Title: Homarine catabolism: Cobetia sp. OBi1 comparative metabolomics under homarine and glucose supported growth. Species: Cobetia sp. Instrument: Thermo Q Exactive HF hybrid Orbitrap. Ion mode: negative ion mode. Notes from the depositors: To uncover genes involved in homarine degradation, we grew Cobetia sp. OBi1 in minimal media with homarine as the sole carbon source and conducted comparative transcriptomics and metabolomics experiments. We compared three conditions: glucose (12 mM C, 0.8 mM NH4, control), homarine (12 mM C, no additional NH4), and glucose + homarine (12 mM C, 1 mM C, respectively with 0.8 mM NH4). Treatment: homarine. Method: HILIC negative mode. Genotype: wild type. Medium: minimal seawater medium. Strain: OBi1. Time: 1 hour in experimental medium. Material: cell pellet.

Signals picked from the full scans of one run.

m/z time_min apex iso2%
65.013 6.16 7.6e5 -
106.040 6.17 5.6e6 1
61.987 6.17 2.1e6 -
109.040 6.17 8.0e5 -
107.035 6.17 7.6e5 -
91.029 6.17 6.3e5 -
82.040 6.17 5.7e5 -
92.024 6.17 5.1e5 -
132.056 6.17 3.9e5 -
68.013 6.17 3.2e5 -
96.959 6.30 4.5e5 -
61.987 6.31 1.7e6 -
114.935 6.31 5.1e5 -
135.030 6.49 1.5e6 -
106.040 6.52 3.8e6 -
65.013 6.52 3.6e5 -
126.904 6.55 5.9e5 -
132.056 6.57 3.7e5 -
126.997 6.58 1.7e6 -
61.987 6.58 1.7e6 -
126.904 6.63 5.1e5 -
65.013 6.66 3.7e5 -
91.029 6.66 3.6e5 -
116.927 6.68 3.8e5 -
61.987 6.70 1.6e6 -
61.987 6.76 1.7e6 -
337.906 6.84 3.4e5 -
107.035 6.86 5.0e5 -
114.935 6.86 4.8e5 -
126.904 6.88 2.5e6 -
61.987 6.88 1.8e6 -
116.927 6.95 4.5e5 -
151.062 7.00 3.4e5 -
126.904 7.05 1.1e6 -
61.987 7.07 2.4e6 -
93.033 7.07 3.6e5 -
173.957 7.13 3.2e5 -
61.987 7.15 2.4e6 -
116.927 7.15 4.5e5 -
135.944 7.15 3.2e5 -
